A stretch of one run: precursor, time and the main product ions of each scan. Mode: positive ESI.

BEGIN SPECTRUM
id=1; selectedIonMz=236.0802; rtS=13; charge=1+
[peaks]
- 236.080:31%
- 231.933:15%
- 219.934:12%
- 214.923:8%
- 214.086:8%
- 213.923:100%
- 203.938:26%
- 201.923:28%
- 193.097:8%
- 183.912:21%
- 169.933:18%
- 163.030:12%
- 155.072:28%
- 111.045:7%
END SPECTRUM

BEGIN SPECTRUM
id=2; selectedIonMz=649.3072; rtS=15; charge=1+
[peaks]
- 605.290:6%
- 582.558:5%
- 563.893:5%
- 321.656:4%
- 278.770:4%
- 267.798:4%
- 217.107:31%
- 173.083:26%
- 156.075:6%
- 155.070:100%
- 111.045:8%
END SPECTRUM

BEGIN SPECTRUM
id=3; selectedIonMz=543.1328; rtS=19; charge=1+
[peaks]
- 543.132:100%
- 352.757:3%
- 255.898:2%
- 222.988:3%
- 214.853:3%
- 212.852:17%
- 201.967:8%
- 201.934:20%
- 196.881:6%
- 166.953:2%
- 140.911:4%
- 122.925:2%
- 114.893:8%
- 112.896:16%
END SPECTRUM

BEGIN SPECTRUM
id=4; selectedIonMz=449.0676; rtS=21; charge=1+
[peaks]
- 433.206:83%
- 381.080:41%
- 365.105:40%
- 283.019:76%
- 214.850:61%
- 212.852:85%
- 200.933:21%
- 196.878:54%
- 173.084:25%
- 162.977:27%
- 155.070:100%
- 126.022:31%
- 112.896:30%
- 106.050:46%
END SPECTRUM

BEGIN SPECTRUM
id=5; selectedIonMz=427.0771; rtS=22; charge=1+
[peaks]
- 367.054:17%
- 321.049:65%
- 307.033:64%
- 297.049:44%
- 279.039:100%
- 261.028:58%
- 243.017:68%
- 219.017:49%
- 212.852:16%
- 201.007:46%
- 177.007:21%
- 158.998:21%
- 136.062:54%
- 98.977:19%
END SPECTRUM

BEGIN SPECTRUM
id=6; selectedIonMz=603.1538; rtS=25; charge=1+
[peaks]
- 447.353:5%
- 442.974:7%
- 325.112:20%
- 289.093:3%
- 261.041:8%
- 163.060:31%
- 146.055:6%
- 145.049:100%
- 127.039:44%
- 109.030:7%
- 98.985:28%
- 97.030:23%
- 91.040:7%
- 85.029:85%
END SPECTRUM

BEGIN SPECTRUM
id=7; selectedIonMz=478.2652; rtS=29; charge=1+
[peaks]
- 359.004:58%
- 316.998:9%
- 291.155:8%
- 214.965:12%
- 200.125:6%
- 172.953:7%
- 155.072:13%
- 152.057:97%
- 136.063:25%
- 136.051:5%
- 98.033:7%
- 97.029:100%
END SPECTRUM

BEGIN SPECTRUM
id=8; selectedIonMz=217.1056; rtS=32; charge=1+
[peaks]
- 217.105:100%
- 199.096:2%
- 190.964:3%
- 174.084:2%
- 173.081:21%
- 172.953:6%
- 159.065:2%
- 156.074:3%
- 155.070:28%
- 129.055:7%
- 111.044:15%
- 101.060:4%
- 85.029:11%
- 83.050:4%
END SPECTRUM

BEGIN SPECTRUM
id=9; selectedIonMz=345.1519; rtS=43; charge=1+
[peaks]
- 345.152:92%
- 329.033:33%
- 302.045:59%
- 285.041:100%
- 272.038:20%
- 241.052:68%
- 238.029:43%
- 237.009:18%
- 235.998:19%
- 218.995:62%
- 175.005:47%
- 172.955:16%
- 156.995:40%
- 154.979:19%
END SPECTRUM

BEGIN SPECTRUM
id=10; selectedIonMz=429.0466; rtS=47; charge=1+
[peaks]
- 349.087:2%
- 332.073:13%
- 331.070:74%
- 301.000:15%
- 282.994:5%
- 222.039:2%
- 221.033:61%
- 204.029:7%
- 203.023:100%
- 185.012:16%
- 180.061:5%
- 136.064:12%
END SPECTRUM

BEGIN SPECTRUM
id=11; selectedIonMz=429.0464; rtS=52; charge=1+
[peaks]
- 332.074:14%
- 331.070:80%
- 331.033:4%
- 300.999:16%
- 282.994:6%
- 222.040:5%
- 221.033:62%
- 204.026:8%
- 203.023:100%
- 185.015:18%
- 159.035:5%
- 136.064:8%
END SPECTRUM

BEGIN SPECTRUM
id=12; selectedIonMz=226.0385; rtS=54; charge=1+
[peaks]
- 222.040:3%
- 221.033:46%
- 204.029:7%
- 203.023:100%
- 192.079:4%
- 185.015:26%
- 183.016:17%
- 181.000:2%
- 177.046:6%
- 159.033:20%
- 141.022:5%
- 113.965:3%
END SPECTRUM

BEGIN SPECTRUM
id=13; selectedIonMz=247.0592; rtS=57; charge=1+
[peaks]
- 247.059:100%
- 237.912:9%
- 232.073:7%
- 224.929:15%
- 203.025:17%
- 182.019:7%
- 181.019:8%
- 129.056:6%
- 124.088:17%
- 118.088:18%
- 115.096:34%
- 114.092:78%
- 111.045:7%
- 100.077:9%
END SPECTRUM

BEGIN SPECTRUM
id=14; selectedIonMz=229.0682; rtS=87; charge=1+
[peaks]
- 229.069:45%
- 221.036:8%
- 218.932:6%
- 214.060:7%
- 210.925:24%
- 203.023:38%
- 200.921:11%
- 197.042:100%
- 192.911:29%
- 185.014:7%
- 159.035:18%
- 110.072:6%
- 102.971:6%
- 84.960:26%
END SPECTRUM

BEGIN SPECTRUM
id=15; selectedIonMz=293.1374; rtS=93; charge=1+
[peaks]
- 293.137:100%
- 276.100:3%
- 265.895:3%
- 125.109:3%
- 120.082:3%
- 114.056:6%
- 87.045:13%
END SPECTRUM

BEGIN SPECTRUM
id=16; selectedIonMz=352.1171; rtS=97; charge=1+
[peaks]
- 352.116:100%
- 258.774:3%
- 248.925:3%
- 191.042:4%
- 155.071:5%
- 105.866:3%
END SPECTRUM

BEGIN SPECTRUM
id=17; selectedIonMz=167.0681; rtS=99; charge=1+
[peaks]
- 167.070:7%
- 149.071:9%
- 144.961:4%
- 143.998:3%
- 139.982:16%
- 127.097:3%
- 127.076:9%
- 126.091:100%
- 123.093:6%
- 120.981:7%
- 116.966:21%
- 109.065:4%
- 102.971:11%
- 84.960:39%
END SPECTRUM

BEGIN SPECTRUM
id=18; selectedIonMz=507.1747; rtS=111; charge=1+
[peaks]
- 507.175:2%
- 292.078:5%
- 291.075:37%
- 274.068:13%
- 273.064:100%
- 255.053:2%
- 181.038:5%
- 163.028:22%
- 145.017:3%
- 119.002:2%
END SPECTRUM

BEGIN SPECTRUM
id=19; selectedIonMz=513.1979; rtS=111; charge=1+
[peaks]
- 385.097:5%
- 280.085:14%
- 279.081:100%
- 259.075:8%
- 258.052:4%
- 257.099:12%
- 257.050:20%
- 253.055:4%
- 213.024:3%
- 187.008:3%
- 173.081:5%
- 173.018:6%
- 151.034:20%
END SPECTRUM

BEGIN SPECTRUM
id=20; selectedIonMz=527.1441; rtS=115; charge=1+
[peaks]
- 313.057:26%
- 311.043:14%
- 295.055:50%
- 294.035:18%
- 293.032:100%
- 292.041:17%
- 291.039:14%
- 290.044:4%
- 225.009:4%
- 185.012:7%
- 182.999:18%
- 181.003:4%
- 180.981:5%
- 164.985:14%
END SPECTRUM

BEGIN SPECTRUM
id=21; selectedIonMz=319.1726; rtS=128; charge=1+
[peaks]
- 319.173:100%
- 303.095:1%
END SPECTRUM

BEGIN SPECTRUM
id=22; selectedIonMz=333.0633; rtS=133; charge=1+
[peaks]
- 333.063:30%
- 223.028:11%
- 222.019:20%
- 207.020:8%
- 206.018:12%
- 205.016:100%
- 179.000:26%
- 160.991:3%
- 134.976:6%
- 116.965:7%
END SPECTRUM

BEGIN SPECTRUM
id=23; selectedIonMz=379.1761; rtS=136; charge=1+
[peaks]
- 379.177:100%
- 363.135:1%
- 362.122:8%
- 336.147:1%
- 214.059:3%
- 188.080:3%
END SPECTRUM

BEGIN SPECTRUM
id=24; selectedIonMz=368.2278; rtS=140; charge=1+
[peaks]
- 368.227:3%
- 348.132:3%
- 323.169:6%
- 261.133:9%
- 218.110:13%
- 217.107:100%
- 217.078:3%
- 199.096:4%
- 174.084:3%
- 173.081:25%
- 155.070:16%
- 129.055:3%
- 111.044:9%
- 89.060:3%
END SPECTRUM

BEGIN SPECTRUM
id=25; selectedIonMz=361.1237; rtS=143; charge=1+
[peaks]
- 361.125:84%
- 306.040:21%
- 289.032:11%
- 288.029:100%
- 276.034:6%
- 273.064:10%
- 258.019:7%
- 251.080:41%
- 234.950:6%
- 205.990:6%
- 187.977:6%
- 181.038:7%
- 173.997:10%
- 163.028:24%
END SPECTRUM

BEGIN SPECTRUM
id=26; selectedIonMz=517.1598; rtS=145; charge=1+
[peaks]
- 320.073:5%
- 319.070:35%
- 302.063:14%
- 301.059:100%
- 273.065:3%
- 229.038:3%
END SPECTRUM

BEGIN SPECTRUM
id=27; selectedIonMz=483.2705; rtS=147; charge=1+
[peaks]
- 250.163:2%
- 249.160:11%
- 193.097:3%
- 168.085:10%
- 167.081:100%
- 149.071:13%
- 123.092:2%
- 121.076:3%
- 83.086:21%
END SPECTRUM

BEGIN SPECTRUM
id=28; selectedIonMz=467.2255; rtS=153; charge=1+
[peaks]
- 467.225:100%
END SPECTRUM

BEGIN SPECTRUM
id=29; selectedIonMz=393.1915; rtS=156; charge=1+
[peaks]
- 393.191:100%
- 375.182:1%
- 258.140:2%
- 257.136:11%
- 257.110:1%
- 213.110:2%
- 167.036:1%
- 151.030:1%
- 150.027:5%
- 149.023:9%
END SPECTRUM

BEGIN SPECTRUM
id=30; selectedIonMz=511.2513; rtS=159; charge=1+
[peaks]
- 511.252:100%
END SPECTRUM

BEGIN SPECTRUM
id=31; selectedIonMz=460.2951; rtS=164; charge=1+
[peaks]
- 314.161:13%
- 271.156:14%
- 191.076:11%
- 179.073:9%
- 149.071:26%
- 147.101:36%
- 147.047:16%
- 135.049:10%
- 133.088:8%
- 123.092:96%
- 104.079:9%
- 103.076:100%
- 101.060:11%
- 89.061:10%
END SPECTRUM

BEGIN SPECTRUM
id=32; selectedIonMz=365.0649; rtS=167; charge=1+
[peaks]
- 365.065:30%
- 209.033:19%
- 192.026:7%
- 191.023:97%
- 181.038:29%
- 164.031:5%
- 163.028:100%
- 145.017:8%
- 137.012:8%
- 119.002:16%
- 100.991:6%
- 84.960:9%
END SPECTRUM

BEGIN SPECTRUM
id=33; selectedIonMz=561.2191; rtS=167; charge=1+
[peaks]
- 282.116:7%
- 281.113:40%
- 238.090:8%
- 237.087:57%
- 220.080:14%
- 219.076:100%
- 194.100:3%
- 193.097:22%
- 193.061:6%
- 175.050:7%
- 147.055:3%
- 107.071:50%
- 103.076:2%
- 89.060:26%
END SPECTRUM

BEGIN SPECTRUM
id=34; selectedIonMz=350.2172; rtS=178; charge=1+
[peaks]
- 350.217:100%
- 305.159:85%
- 261.137:10%
- 245.106:10%
- 217.107:35%
- 203.091:55%
- 185.081:89%
- 173.081:46%
- 155.070:62%
- 149.073:76%
- 147.067:9%
- 129.055:28%
- 111.044:45%
- 101.060:17%
END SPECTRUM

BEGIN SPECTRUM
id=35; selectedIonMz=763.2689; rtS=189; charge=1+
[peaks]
- 403.116:3%
- 402.115:20%
- 401.112:100%
- 292.078:4%
- 291.075:31%
- 274.068:10%
- 273.064:87%
- 181.038:3%
- 163.028:12%
END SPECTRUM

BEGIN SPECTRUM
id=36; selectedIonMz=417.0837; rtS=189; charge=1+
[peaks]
- 417.084:10%
- 307.045:4%
- 306.039:3%
- 291.037:9%
- 290.039:16%
- 289.036:100%
- 288.029:15%
- 272.029:3%
- 271.026:18%
- 179.000:34%
- 160.989:4%
- 134.974:3%
- 123.092:4%
- 116.963:3%
END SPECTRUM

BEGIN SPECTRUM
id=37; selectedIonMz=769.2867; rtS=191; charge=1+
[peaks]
- 425.091:3%
- 408.132:20%
- 407.129:100%
- 387.130:3%
- 386.150:5%
- 385.146:29%
- 297.044:9%
- 280.085:3%
- 279.081:27%
- 259.076:8%
- 254.057:2%
- 253.055:13%
- 173.018:2%
- 151.034:4%
END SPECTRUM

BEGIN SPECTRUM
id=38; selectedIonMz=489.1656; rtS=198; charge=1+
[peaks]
- 489.165:82%
- 362.120:6%
- 361.117:33%
- 317.090:4%
- 291.075:10%
- 274.067:5%
- 273.064:39%
- 255.053:8%
- 252.083:10%
- 251.080:100%
- 207.054:5%
- 181.038:6%
- 163.028:30%
- 145.017:6%
END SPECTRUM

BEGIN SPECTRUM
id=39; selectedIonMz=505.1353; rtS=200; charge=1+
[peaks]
- 505.136:91%
- 378.092:22%
- 377.089:100%
- 315.052:19%
- 290.039:13%
- 289.036:85%
- 288.029:42%
- 272.029:10%
- 271.026:75%
- 267.052:39%
- 245.047:24%
- 245.010:12%
- 179.000:72%
- 123.092:12%
END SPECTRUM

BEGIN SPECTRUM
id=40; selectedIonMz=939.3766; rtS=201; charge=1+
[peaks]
- 491.169:3%
- 490.167:24%
- 489.164:100%
- 362.120:4%
- 361.117:25%
- 317.090:3%
- 291.075:5%
- 274.067:2%
- 273.064:20%
- 255.054:3%
- 252.083:5%
- 251.080:52%
- 163.028:7%
END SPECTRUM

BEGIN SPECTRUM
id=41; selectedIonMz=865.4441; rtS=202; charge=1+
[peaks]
- 415.233:3%
- 398.226:8%
- 397.223:25%
- 316.148:20%
- 315.145:95%
- 297.135:3%
- 168.085:5%
- 167.081:59%
- 149.071:17%
- 124.095:6%
- 123.092:100%
- 108.068:3%
- 106.065:2%
- 83.086:4%
END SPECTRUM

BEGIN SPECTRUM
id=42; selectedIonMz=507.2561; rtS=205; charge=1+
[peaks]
- 507.257:100%
- 260.109:1%
END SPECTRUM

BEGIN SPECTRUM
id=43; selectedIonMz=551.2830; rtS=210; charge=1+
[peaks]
- 551.283:100%
- 273.064:1%
END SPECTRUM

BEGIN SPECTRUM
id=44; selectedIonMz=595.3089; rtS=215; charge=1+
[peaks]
- 595.309:100%
- 594.310:1%
END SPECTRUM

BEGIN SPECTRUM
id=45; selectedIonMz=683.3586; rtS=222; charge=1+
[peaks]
- 683.361:100%
- 682.357:2%
END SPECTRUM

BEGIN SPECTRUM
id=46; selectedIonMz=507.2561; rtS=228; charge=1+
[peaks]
- 507.256:100%
END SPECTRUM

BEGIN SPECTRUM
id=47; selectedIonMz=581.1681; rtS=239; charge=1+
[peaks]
- 581.169:18%
- 362.120:12%
- 361.117:65%
- 317.090:5%
- 273.064:23%
- 259.107:12%
- 255.053:7%
- 252.083:10%
- 251.080:100%
- 217.107:4%
- 181.038:6%
- 173.081:5%
- 163.028:22%
- 155.070:19%
END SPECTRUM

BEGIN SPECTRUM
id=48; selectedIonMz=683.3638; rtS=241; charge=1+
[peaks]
- 683.361:100%
- 155.070:1%
END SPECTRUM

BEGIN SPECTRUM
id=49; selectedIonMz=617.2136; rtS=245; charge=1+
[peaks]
- 617.211:100%
- 490.167:14%
- 489.164:50%
- 362.120:6%
- 361.116:34%
- 339.111:6%
- 291.075:17%
- 274.068:7%
- 273.064:59%
- 255.054:8%
- 252.083:9%
- 251.080:94%
- 163.028:21%
- 103.076:8%
END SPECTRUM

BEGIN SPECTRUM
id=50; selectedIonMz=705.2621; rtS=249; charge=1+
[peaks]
- 705.265:85%
- 489.165:7%
- 362.120:8%
- 361.117:46%
- 317.090:6%
- 291.075:18%
- 274.068:6%
- 273.064:59%
- 255.054:8%
- 252.083:10%
- 251.080:100%
- 181.038:6%
- 163.028:24%
- 103.076:17%
END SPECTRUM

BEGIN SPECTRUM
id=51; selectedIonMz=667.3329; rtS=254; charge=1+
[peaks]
- 649.306:6%
- 434.210:7%
- 433.207:25%
- 389.181:10%
- 261.133:8%
- 218.110:6%
- 217.107:55%
- 174.084:5%
- 173.081:53%
- 156.074:9%
- 155.070:100%
- 129.055:6%
- 111.044:19%
- 83.050:5%
END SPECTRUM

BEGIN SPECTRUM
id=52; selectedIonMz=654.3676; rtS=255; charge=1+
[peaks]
- 654.369:13%
- 609.312:8%
- 433.207:7%
- 389.180:10%
- 261.133:10%
- 217.107:28%
- 173.081:36%
- 156.074:18%
- 155.070:100%
- 137.060:7%
- 133.086:8%
- 111.044:18%
- 89.060:21%
- 83.050:8%
END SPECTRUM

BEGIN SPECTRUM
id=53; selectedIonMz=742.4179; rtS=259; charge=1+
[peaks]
- 742.422:10%
- 433.207:7%
- 389.180:9%
- 261.133:11%
- 217.107:25%
- 174.084:6%
- 173.081:36%
- 156.074:18%
- 155.070:100%
- 137.060:7%
- 133.086:11%
- 111.044:16%
- 89.060:25%
- 83.050:7%
END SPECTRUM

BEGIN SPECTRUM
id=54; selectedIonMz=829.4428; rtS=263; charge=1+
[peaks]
- 477.232:5%
- 433.206:7%
- 389.180:9%
- 261.133:13%
- 217.107:25%
- 199.096:6%
- 173.081:38%
- 156.074:7%
- 155.070:100%
- 137.060:8%
- 133.086:14%
- 111.044:17%
- 89.060:29%
- 83.050:7%
END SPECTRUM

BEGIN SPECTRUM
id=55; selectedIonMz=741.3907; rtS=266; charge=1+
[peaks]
- 433.206:7%
- 389.180:10%
- 261.133:11%
- 217.107:27%
- 199.096:8%
- 173.081:41%
- 156.074:9%
- 155.070:100%
- 137.060:7%
- 133.086:12%
- 129.055:7%
- 111.044:17%
- 89.060:25%
- 83.050:7%
END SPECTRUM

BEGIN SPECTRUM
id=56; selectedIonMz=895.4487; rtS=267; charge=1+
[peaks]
- 895.450:100%
- 219.080:1%
- 173.081:1%
- 156.076:1%
- 155.070:2%
- 129.104:1%
- 89.061:1%
- 86.097:1%
- 84.082:1%
END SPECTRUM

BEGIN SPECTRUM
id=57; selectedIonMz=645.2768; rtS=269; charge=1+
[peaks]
- 645.276:11%
- 366.174:11%
- 365.170:48%
- 281.113:17%
- 259.108:22%
- 219.076:79%
- 217.107:51%
- 193.097:47%
- 173.081:28%
- 155.070:100%
- 149.071:58%
- 111.044:27%
- 107.071:18%
- 89.060:11%
END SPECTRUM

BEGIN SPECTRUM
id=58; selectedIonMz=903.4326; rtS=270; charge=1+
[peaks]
- 649.306:9%
- 433.207:19%
- 365.171:19%
- 261.133:10%
- 259.108:33%
- 231.113:6%
- 217.107:36%
- 213.102:8%
- 193.097:22%
- 173.081:30%
- 156.074:9%
- 155.070:100%
- 149.071:17%
- 111.044:17%
END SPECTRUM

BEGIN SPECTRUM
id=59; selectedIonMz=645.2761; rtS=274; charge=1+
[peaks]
- 645.276:12%
- 365.170:48%
- 281.113:18%
- 259.107:25%
- 220.080:11%
- 219.076:79%
- 217.107:54%
- 193.097:48%
- 173.081:32%
- 155.070:100%
- 149.071:59%
- 111.044:25%
- 107.071:18%
- 89.060:11%
END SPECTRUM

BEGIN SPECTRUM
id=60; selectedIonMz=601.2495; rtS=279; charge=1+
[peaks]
- 601.247:12%
- 435.176:13%
- 365.170:12%
- 321.144:17%
- 261.134:21%
- 259.107:15%
- 219.076:87%
- 217.107:26%
- 193.097:56%
- 175.086:14%
- 173.081:34%
- 155.070:100%
- 149.071:40%
- 111.044:18%
END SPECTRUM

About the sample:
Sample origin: Homo sapiens
MS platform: Q Exactive
Preparation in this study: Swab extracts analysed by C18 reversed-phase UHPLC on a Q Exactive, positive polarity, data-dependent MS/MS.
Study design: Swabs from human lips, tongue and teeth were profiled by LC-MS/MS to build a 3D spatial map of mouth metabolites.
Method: C18 RP-UHPLC, Q Exactive, positive mode
Material: mouth swab
Project: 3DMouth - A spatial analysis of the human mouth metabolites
